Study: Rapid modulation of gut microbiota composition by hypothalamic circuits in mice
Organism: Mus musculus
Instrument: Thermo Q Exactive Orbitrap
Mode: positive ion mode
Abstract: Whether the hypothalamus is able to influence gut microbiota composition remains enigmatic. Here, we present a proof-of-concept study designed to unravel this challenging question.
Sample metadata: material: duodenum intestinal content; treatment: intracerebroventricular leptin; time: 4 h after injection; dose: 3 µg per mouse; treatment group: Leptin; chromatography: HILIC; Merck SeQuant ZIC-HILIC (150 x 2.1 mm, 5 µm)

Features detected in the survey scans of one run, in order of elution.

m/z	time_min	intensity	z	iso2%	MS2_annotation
150.058	14.22	3.4e6	-	-	Methionine, C5H11NO2S [M+H]+
120.065	14.22	2.9e6	-	-
139.119	14.22	1.8e6	-	-
115.069	14.27	3.2e6	-	-
64.016	14.27	2.7e6	-	-
105.042	14.33	2.0e6	-	-
100.076	14.33	1.9e6	-	-
74.096	14.33	1.9e6	-	-
114.066	14.49	7.0e7	-	-
287.117	14.49	1.7e6	-	-	C11H19N4O3S+
83.060	14.59	8.1e7	1	-
116.071	14.59	2.2e6	-	-
184.073	14.65	2.5e8	1	1	C5H15NO4P+
367.139	14.65	3.9e7	1	2
81.045	14.65	1.7e7	1	1
132.102	14.65	7.4e6	-	-
95.060	14.65	6.7e6	-	-	C5H7N2+
206.055	14.65	5.0e6	1	-
550.205	14.65	3.1e6	1	-
95.060	14.91	6.4e6	-	-	C5H7N2+
255.145	14.91	4.0e6	1	-
64.016	14.91	2.1e6	-	-
116.071	14.91	1.8e6	-	-
83.060	14.96	7.3e7	-	-
81.045	14.96	1.7e7	-	-
203.150	14.96	4.6e6	1	-	C8H19N4O2+
90.091	14.96	3.0e6	-	-
100.076	14.96	1.9e6	-	-
132.102	15.12	6.3e6	-	-	C6H14NO2+
90.055	15.12	5.3e6	-	-
90.091	15.12	3.3e6	1	-
74.096	15.18	2.4e6	-	-
81.045	15.28	1.6e7	-	-
288.203	15.28	1.8e6	1	-
292.202	15.50	2.2e6	1	-	C16H26N3O2+
260.197	15.50	1.6e6	1	-	H-Lys-Leu-OH, C12H25N3O3 [M+H]+
81.045	15.93	1.6e7	1	-	C4H5N2+
90.091	15.93	3.4e6	-	-
170.092	15.93	2.2e6	1	-
100.076	15.93	1.9e6	-	-
260.197	15.98	1.6e6	1	-
259.086	16.03	2.2e6	1	-	C9H15N4O3S+
156.077	16.14	5.1e7	1	-
64.016	16.14	2.6e6	-	-
165.088	16.20	1.9e7	-	-
110.071	16.20	1.7e6	1	-	C5H8N3+
178.059	16.20	1.7e6	-	-
83.060	16.25	4.4e7	-	-
175.119	16.52	4.9e7	1	-
81.045	16.52	1.5e7	-	-	C4H5N2+
95.060	16.52	5.1e6	-	-	C5H7N2+
185.127	16.52	3.6e6	-	-
74.096	16.52	2.3e6	-	-
83.060	16.57	5.4e7	-	-
132.102	16.57	3.4e7	-	-
118.086	16.57	1.1e7	1	-
116.071	16.57	7.5e6	1	-
76.039	16.57	5.3e6	1	-
139.119	16.57	3.9e6	-	-
104.071	16.57	2.5e6	-	-
122.084	16.57	2.1e6	-	-
91.058	16.57	1.7e6	1	-
150.058	16.57	1.6e6	-	-	Methionine, C5H11NO2S [M+H]+
132.102	16.79	6.8e6	-	-	C6H14NO2+
227.114	16.79	3.4e6	1	-	C9H15N4O3+
74.096	16.79	2.2e6	-	-
147.113	16.95	2.3e7	1	-
95.060	16.95	5.3e6	-	-	C5H7N2+
130.086	16.95	3.7e6	1	-	C6H12NO2+
179.128	16.95	2.8e6	2	-
64.016	16.95	2.4e6	-	-
155.127	16.95	2.3e6	-	-
105.042	16.95	2.1e6	-	-	C4H6N2Na+
90.091	17.00	3.4e6	-	-
74.096	17.00	2.3e6	-	-
74.096	17.16	2.4e6	-	-
83.060	17.38	4.4e7	-	-
81.045	17.38	1.4e7	-	-	C4H5N2+
189.160	17.38	4.3e6	1	-	Nepsilon,nepsilon,nepsilon-trimethyllysine, C9H20N2O2 [M+H]+
74.096	17.38	2.6e6	-	-
100.076	17.38	2.3e6	-	-
90.055	17.70	3.8e6	-	-
90.091	17.70	3.5e6	-	-
83.060	17.86	4.3e7	-	-
132.102	18.08	3.6e6	-	-
74.096	18.08	2.5e6	-	-
189.135	18.19	1.6e6	1	-
95.060	18.29	4.6e6	-	-	C5H7N2+
74.096	18.29	2.7e6	-	-
81.045	18.45	1.3e7	-	-
83.060	18.67	4.3e7	-	-
81.045	18.83	1.3e7	-	-
74.096	18.83	2.5e6	-	-
126.103	19.21	1.8e6	1	-	C6H12N3+
90.055	19.32	3.2e6	-	-
64.016	19.32	2.4e6	-	-
105.042	19.32	2.2e6	-	-	C4H6N2Na+
83.060	19.47	4.0e7	-	-
81.045	19.47	1.2e7	-	-
188.176	19.47	2.4e6	1	-	C9H22N3O+
74.096	19.80	2.7e6	-	-
131.129	19.85	3.6e6	1	-
112.087	20.07	3.3e6	1	5	Histamine, C5H9N3 [M+H]+
151.061	20.12	1.6e6	-	-	C6H7N4O+
83.060	20.17	4.0e7	1	-
95.060	20.17	4.2e6	-	-	C5H7N2+
64.016	20.17	2.2e6	-	-
105.042	20.17	2.2e6	-	-	C4H6N2Na+
74.097	20.28	2.3e6	-	-
167.013	20.50	2.9e6	1	1
90.055	20.50	2.5e6	-	-
83.060	20.60	4.5e7	1	-
132.102	20.60	3.0e7	1	-
81.045	20.60	1.1e7	-	-
118.086	20.60	8.5e6	1	6	C5H12NO2+
116.071	20.60	6.4e6	1	-
76.039	20.60	4.0e6	-	-
166.086	20.60	3.4e6	1	-	Phenylalanine, C9H11NO2 [M+H]+
104.071	20.60	3.3e6	1	-	C4H10NO2+
64.016	20.60	3.2e6	-	-
105.042	20.60	2.5e6	-	-	C4H6N2Na+
122.084	20.60	2.0e6	-	-
123.055	20.60	1.6e6	-	-	Nicotinamide, C6H6N2O [M+H]+
95.060	20.82	4.4e6	-	-	C5H7N2+
84.064	20.82	2.2e6	-	-
90.055	20.87	3.9e6	-	-
74.096	20.87	3.0e6	1	-
95.060	20.98	4.1e6	-	-	C5H7N2+
74.096	20.98	3.2e6	-	-
83.060	21.09	3.9e7	-	-
105.042	21.09	2.2e6	-	-
83.060	21.46	3.7e7	-	-
132.102	21.57	3.0e6	-	-	C6H14NO2+
74.096	21.78	2.7e6	-	-
95.060	21.84	4.3e6	-	-	C5H7N2+
83.060	21.89	4.0e7	-	-
81.045	21.89	1.2e7	1	1
132.102	22.05	5.2e6	-	-	C6H14NO2+
74.096	22.05	2.7e6	-	-
116.071	22.05	1.8e6	-	-
83.060	22.10	4.4e7	1	-
105.042	22.10	2.3e6	-	-	C4H6N2Na+
90.055	22.16	2.7e6	-	-
83.060	22.59	4.3e7	1	-
81.045	22.59	1.2e7	-	-
95.060	22.59	4.2e6	-	-	C5H7N2+
64.016	22.64	2.5e6	-	-
74.096	22.70	2.9e6	-	-
64.016	22.86	2.0e6	-	-
83.060	22.91	3.4e7	-	-
74.096	22.97	2.7e6	-	-
90.091	23.07	3.1e6	-	-
132.102	23.07	2.5e6	-	-	C6H14NO2+
95.060	23.13	4.1e6	-	-	C5H7N2+
81.045	23.24	1.1e7	1	-
105.042	23.24	2.3e6	-	-	C4H6N2Na+
83.060	23.29	3.8e7	-	-
95.060	23.72	4.1e6	-	-	C5H7N2+
100.076	23.72	2.4e6	-	-
84.064	23.72	1.9e6	-	-
81.045	23.77	1.2e7	-	-
90.055	23.77	1.9e6	-	-
74.096	23.83	2.9e6	-	-
83.060	23.88	4.0e7	-	-
95.060	23.99	4.0e6	-	-	C5H7N2+
90.091	24.15	2.7e6	-	-
74.096	24.15	2.6e6	-	-
81.045	24.31	1.0e7	-	-
95.060	24.31	4.4e6	-	-	C5H7N2+
81.045	24.42	1.2e7	-	-
90.055	24.63	1.7e6	-	-
95.060	24.69	4.7e6	-	-	C5H7N2+
74.096	24.69	2.6e6	-	-
83.060	24.96	4.7e7	-	-
81.045	24.96	1.4e7	-	-
90.091	24.96	2.9e6	-	-
105.042	24.96	2.5e6	-	-
114.066	25.17	8.3e6	-	-
83.060	25.22	5.0e7	1	-
105.042	25.28	2.6e6	-	-
132.102	25.28	2.3e6	-	-
144.982	25.28	1.6e6	-	-
90.055	25.28	1.6e6	-	-
81.045	25.55	1.6e7	-	-
74.096	25.55	2.2e6	-	-
90.091	25.60	2.8e6	-	-
105.042	25.60	2.3e6	-	-
74.096	25.60	1.9e6	-	-
83.060	25.71	4.7e7	-	-
105.042	25.92	2.4e6	-	-
83.060	26.03	5.3e7	1	-
114.066	26.03	8.5e6	-	-	C4H8N3O+
95.060	26.03	6.8e6	-	-	C5H7N2+
84.064	26.24	3.0e6	-	-
105.042	26.30	2.7e6	-	-
64.016	26.30	2.5e6	-	-
83.060	26.57	5.8e7	1	-
81.045	26.57	1.8e7	-	-	C4H5N2+
151.061	26.57	1.7e6	-	-	C6H7N4O+
83.060	26.89	6.2e7	-	-
